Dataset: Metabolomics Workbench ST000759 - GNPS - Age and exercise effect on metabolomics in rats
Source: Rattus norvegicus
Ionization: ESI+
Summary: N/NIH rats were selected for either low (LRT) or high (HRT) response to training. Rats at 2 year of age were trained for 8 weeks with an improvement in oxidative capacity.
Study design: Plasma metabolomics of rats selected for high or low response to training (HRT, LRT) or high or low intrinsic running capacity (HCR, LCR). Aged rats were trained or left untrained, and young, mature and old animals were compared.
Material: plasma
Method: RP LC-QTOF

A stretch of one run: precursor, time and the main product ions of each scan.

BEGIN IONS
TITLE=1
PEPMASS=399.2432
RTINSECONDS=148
57.0739 12
59.0658 5
83.0866 6
101.0976 17
124.9967 10
185.0058 13
199.0755 67
256.9640 90
279.0486 16
299.1620 100
321.2093 95
338.9662 100
338.9877 35
339.0080 6
339.1470 17
339.1860 17
END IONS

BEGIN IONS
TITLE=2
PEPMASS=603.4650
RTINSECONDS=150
321.2112 100
323.2695 5
323.2858 10
433.1480 9
434.1630 8
483.1476 5
542.2194 7
543.2641 7
567.3958 5
568.3962 6
603.4653 93
END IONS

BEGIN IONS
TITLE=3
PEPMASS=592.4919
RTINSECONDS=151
265.2108 5
279.2325 12
389.3385 10
403.3584 14
443.3609 5
461.3605 15
475.3789 8
521.4346 8
539.4485 17
557.4545 100
575.4647 67
END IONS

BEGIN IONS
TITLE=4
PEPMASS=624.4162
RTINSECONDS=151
59.0620 12
104.1004 2
184.0709 3
184.0872 2
185.0727 4
186.0755 3
228.9978 1
504.2960 6
506.2978 3
525.3705 9
561.4803 2
562.3169 15
564.1942 3
564.3195 7
589.1323 5
589.4296 3
589.4913 1
607.4832 11
624.4113 100
END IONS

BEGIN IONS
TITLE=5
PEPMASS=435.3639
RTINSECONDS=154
88.1136 19
89.0604 25
117.0110 9
133.0848 33
137.1272 8
165.0302 10
187.1480 6
197.1278 8
228.9962 6
229.0105 11
239.1483 100
256.9580 9
263.1729 7
289.2788 7
315.3001 8
337.2684 8
352.1965 31
357.3123 11
375.2332 56
381.3186 8
393.2116 17
399.3181 27
399.3381 20
400.3251 14
417.3339 54
417.3643 15
418.2252 7
418.3398 12
END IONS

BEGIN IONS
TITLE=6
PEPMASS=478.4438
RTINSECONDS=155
88.1130 85
418.1915 5
478.4453 100
END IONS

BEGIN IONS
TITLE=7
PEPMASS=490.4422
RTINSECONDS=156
55.0559 1
83.0869 6
100.1133 25
195.1223 4
309.2096 13
310.2160 28
369.2312 2
370.2305 4
370.2482 2
391.3442 2
430.2770 3
430.2933 4
473.3367 1
473.3622 3
490.4454 100
END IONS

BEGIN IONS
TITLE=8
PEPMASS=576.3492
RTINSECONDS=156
119.0865 29
133.0654 7
263.1284 11
307.1179 6
397.2019 11
411.1862 6
531.2748 100
END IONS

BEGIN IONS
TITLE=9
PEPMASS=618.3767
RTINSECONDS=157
88.1139 30
119.0869 2
531.2787 7
618.3765 100
END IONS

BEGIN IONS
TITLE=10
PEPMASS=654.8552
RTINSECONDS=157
337.0234 5
393.0861 4
525.1792 15
581.2421 52
582.2461 13
637.3043 100
638.3092 39
END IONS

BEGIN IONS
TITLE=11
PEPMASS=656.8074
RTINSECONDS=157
525.1763 7
527.1869 7
581.2411 32
582.2448 10
583.2467 39
637.3041 74
639.3108 100
640.3159 4
654.3295 10
656.8094 24
END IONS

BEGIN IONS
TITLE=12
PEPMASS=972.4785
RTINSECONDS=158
581.2415 16
637.3033 100
654.3290 28
972.4765 25
END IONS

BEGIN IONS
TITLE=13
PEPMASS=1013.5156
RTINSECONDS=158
376.3161 15
377.3262 8
581.2432 11
637.3055 90
654.3327 24
659.2808 14
736.4086 100
893.2565 5
893.2977 5
974.9283 22
1013.5178 47
END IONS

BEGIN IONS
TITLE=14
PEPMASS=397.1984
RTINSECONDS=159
83.0493 4
107.0888 5
119.0853 68
129.0505 8
133.0689 10
135.0774 10
207.0993 6
256.9617 4
263.1289 37
315.2236 13
337.3054 7
397.2019 100
END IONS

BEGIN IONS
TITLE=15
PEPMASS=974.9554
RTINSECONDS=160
581.2385 13
637.3029 100
638.3051 11
639.3077 6
654.3303 15
659.2853 80
974.9542 82
END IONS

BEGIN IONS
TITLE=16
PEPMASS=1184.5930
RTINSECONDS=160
397.2000 5
531.2744 100
548.2988 9
637.3041 16
654.3320 6
1184.5972 55
END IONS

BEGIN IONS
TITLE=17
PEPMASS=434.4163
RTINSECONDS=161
88.1138 75
100.1153 5
135.0785 4
181.0829 3
399.3223 11
417.2236 8
417.2394 4
434.4186 100
END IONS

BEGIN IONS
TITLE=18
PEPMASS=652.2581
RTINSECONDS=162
579.2245 10
635.2857 100
635.3303 8
END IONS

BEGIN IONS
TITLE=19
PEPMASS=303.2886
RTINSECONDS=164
88.1145 53
89.0610 50
100.1156 12
107.0699 85
135.0827 13
138.9673 100
139.0039 29
173.0928 15
180.9727 21
181.0150 66
182.9902 35
183.0376 27
199.0209 44
220.9719 14
226.1217 23
242.9640 29
242.9860 19
243.0271 24
243.0406 14
243.0595 19
244.1226 19
245.1248 12
257.2231 25
261.1701 12
285.1834 16
286.1331 17
286.2795 13
303.2908 40
END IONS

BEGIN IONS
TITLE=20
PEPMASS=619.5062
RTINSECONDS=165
88.1136 100
89.1170 17
339.2506 52
532.2769 14
END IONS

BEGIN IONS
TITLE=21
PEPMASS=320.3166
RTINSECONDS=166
89.0610 40
107.0708 100
200.0603 7
303.2897 76
320.3188 45
END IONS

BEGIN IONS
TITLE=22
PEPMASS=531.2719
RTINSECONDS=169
119.0865 54
133.0654 11
235.1502 3
263.1285 9
307.1197 5
397.2013 11
411.1787 8
531.2747 100
END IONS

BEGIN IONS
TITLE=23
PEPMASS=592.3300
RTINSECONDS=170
279.2328 5
321.0275 12
377.0918 49
403.3504 7
433.1553 100
521.4332 6
533.2823 8
539.4545 12
557.1220 5
557.4584 39
575.1279 6
575.2878 15
575.4672 42
END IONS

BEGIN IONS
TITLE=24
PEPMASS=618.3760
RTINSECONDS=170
88.1139 45
531.2739 6
618.3772 100
END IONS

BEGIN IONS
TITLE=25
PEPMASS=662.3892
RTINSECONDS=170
88.1137 14
115.0892 1
132.1101 2
132.1410 2
184.0719 2
344.3161 3
433.1542 2
552.2551 1
563.4157 1
602.2349 1
626.3753 1
660.2946 1
662.3966 100
END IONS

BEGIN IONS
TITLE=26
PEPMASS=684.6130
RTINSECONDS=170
88.1134 67
154.1308 3
184.0707 22
553.2440 6
564.3039 6
564.3458 10
599.4596 17
624.3077 3
624.3624 20
667.4349 10
684.6208 100
END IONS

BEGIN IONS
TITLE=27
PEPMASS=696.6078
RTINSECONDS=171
55.0578 1
59.0625 4
81.0717 1
100.1132 21
184.0719 1
281.2459 3
309.2784 11
317.2765 1
581.5475 8
597.5095 2
636.3610 3
636.4001 1
636.4521 9
636.4790 7
679.4830 7
679.5078 1
696.6085 100
END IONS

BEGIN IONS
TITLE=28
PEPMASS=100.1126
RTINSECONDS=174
53.0422 4
55.0577 100
83.0878 78
100.1140 80
END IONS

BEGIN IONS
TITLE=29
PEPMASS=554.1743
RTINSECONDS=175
207.0320 12
223.0637 28
266.9990 22
281.0515 25
297.0824 6
341.0172 4
355.0702 79
371.1013 100
519.1380 5
537.1489 9
554.1753 23
END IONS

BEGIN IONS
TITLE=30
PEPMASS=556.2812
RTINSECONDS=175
159.0813 12
207.0325 8
209.0312 6
223.0640 20
224.0635 6
225.0621 16
267.0005 11
268.0005 6
268.9978 14
281.0505 13
282.0529 6
283.0491 15
299.0816 4
343.0158 4
355.0708 24
356.0699 18
357.0682 71
371.1004 37
372.1023 22
373.1002 100
483.1930 6
521.1369 8
539.1476 12
539.2545 65
556.2768 8
END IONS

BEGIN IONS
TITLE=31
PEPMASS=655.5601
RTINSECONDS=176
59.0628 7
526.1851 6
582.2463 32
638.3077 100
655.5612 66
END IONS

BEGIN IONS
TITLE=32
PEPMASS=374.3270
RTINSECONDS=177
67.0607 6
81.0699 7
88.1159 9
95.0871 9
100.1162 8
121.1043 10
135.1186 7
247.2413 16
265.2538 47
268.9966 15
270.0021 14
283.2571 5
283.2702 5
314.1471 5
339.2858 51
357.2990 100
358.0632 9
358.0795 7
374.3281 14
END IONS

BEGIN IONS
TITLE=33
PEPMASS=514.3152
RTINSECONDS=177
83.0931 1
88.1137 1
100.1139 7
100.1222 2
119.0880 6
135.0608 8
197.0762 3
328.1960 4
341.0251 2
403.0377 20
415.2067 14
419.0643 13
471.2560 3
479.0995 9
496.3190 3
497.1101 1
514.3159 100
END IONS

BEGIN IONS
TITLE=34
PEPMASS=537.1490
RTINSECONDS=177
73.0493 5
104.1098 5
135.0634 7
207.0256 7
207.0386 14
223.0636 25
266.9976 12
274.9900 5
281.0484 23
282.0576 8
341.0204 4
355.0716 100
371.0993 78
403.2137 17
445.1225 7
481.1629 40
537.1490 5
END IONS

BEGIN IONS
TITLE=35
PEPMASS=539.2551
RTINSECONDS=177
107.0538 3
131.0544 3
131.0827 2
141.0745 3
144.0540 8
159.0813 32
175.0121 5
175.0216 4
223.0775 2
224.0651 3
231.0774 14
253.1237 4
267.0060 4
283.0576 8
343.0186 4
355.0707 9
356.0614 5
357.0652 15
372.1278 4
373.0933 8
373.1168 5
483.1859 6
483.2008 11
521.4284 2
522.1313 11
522.4055 2
522.4240 2
539.2548 100
END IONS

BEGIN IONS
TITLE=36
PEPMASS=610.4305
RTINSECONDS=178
151.0759 28
417.3712 74
441.3770 5
482.3716 10
557.3815 21
593.3978 4
610.4315 100
END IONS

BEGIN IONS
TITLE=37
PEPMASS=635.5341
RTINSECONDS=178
59.0618 7
88.1134 8
102.1283 6
103.1293 6
337.2097 7
355.2167 100
553.2435 43
553.2667 6
553.2798 9
635.5321 76
END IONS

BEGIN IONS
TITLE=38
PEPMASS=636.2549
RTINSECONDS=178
83.0872 2
100.1127 25
355.2170 2
384.9588 4
446.9599 6
446.9840 3
462.9985 12
523.3672 1
525.0148 26
541.0455 19
543.0334 1
554.2701 4
601.2166 1
636.2536 100
END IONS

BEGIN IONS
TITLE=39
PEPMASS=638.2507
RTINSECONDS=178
55.0556 1
83.0835 2
88.1132 1
100.1135 22
101.1136 4
102.1355 3
135.0581 1
386.9464 2
448.9482 3
448.9714 8
465.0073 9
525.1640 6
526.0150 1
526.9991 6
527.0202 14
539.2560 4
542.0538 2
543.0479 14
578.1025 4
578.2004 1
582.2393 1
603.0721 1
638.2534 100
END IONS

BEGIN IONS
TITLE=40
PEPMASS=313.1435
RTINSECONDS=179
91.0548 80
149.0219 100
192.9296 5
192.9532 5
205.0857 30
239.0704 16
END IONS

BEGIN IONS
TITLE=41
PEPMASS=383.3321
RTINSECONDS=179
130.9382 2
218.9474 2
247.2355 2
296.1750 2
309.2120 2
322.9830 3
323.2247 40
338.9916 2
383.3315 100
END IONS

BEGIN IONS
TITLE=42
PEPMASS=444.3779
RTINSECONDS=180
59.0626 42
100.1101 3
185.1157 2
311.2904 3
315.1808 4
323.2234 9
324.2306 22
342.2425 2
345.3542 2
381.3698 5
384.2741 3
399.2428 4
427.3018 3
427.3763 2
444.3796 100
END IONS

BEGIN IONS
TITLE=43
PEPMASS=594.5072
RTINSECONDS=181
279.2253 5
391.3528 5
405.3725 9
435.3552 4
523.4478 7
541.4628 13
559.4662 100
577.4815 51
594.5038 25
END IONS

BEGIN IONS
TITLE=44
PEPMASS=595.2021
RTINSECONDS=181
59.0629 17
59.0894 2
121.0996 1
391.3646 3
405.3610 1
414.9509 1
542.4648 2
559.4503 3
559.4604 2
559.4932 1
560.4525 5
560.4759 10
577.4373 3
577.4718 3
578.4820 6
595.2007 100
END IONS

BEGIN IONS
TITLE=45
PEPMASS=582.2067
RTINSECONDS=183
177.1250 11
223.0592 4
281.0466 5
297.0881 2
299.0582 2
355.0718 5
371.1057 9
389.1039 7
522.1707 4
522.2432 3
582.2079 100
END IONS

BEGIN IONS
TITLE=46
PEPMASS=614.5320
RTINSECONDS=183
135.1204 5
179.1450 5
189.1653 5
207.1750 4
221.2267 4
245.2278 20
253.2549 4
263.2371 26
279.2314 6
281.2481 100
299.2602 32
316.2674 5
317.2657 59
407.3844 8
437.3899 11
543.4769 7
554.2614 44
561.4920 32
579.4972 89
597.5063 74
614.5313 52
END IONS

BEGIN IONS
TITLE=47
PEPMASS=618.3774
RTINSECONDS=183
88.0770 1
88.1138 32
119.0877 2
337.2422 2
531.2754 9
618.3767 100
END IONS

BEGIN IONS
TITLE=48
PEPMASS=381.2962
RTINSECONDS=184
82.0675 1
88.1148 1
171.0803 1
260.9451 5
260.9666 2
265.2798 2
321.2153 2
323.2262 13
381.2938 100
END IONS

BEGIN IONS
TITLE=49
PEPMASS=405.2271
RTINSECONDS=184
198.9734 1
345.2127 4
345.2206 2
345.2415 2
347.2322 3
370.2950 3
387.3423 4
405.2280 100
END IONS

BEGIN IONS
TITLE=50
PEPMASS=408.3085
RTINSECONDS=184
71.0863 5
81.0198 8
149.0232 99
167.0333 15
178.1189 5
192.1365 6
195.1238 4
206.1517 10
221.1747 39
222.1844 6
248.1709 5
250.1766 58
266.1709 27
279.1610 18
362.3027 14
391.2792 43
406.2871 15
408.3090 100
END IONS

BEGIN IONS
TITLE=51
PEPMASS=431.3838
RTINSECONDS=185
88.1128 64
121.1005 43
163.1410 81
165.0914 100
244.1969 76
265.1247 48
312.2949 69
413.3540 40
END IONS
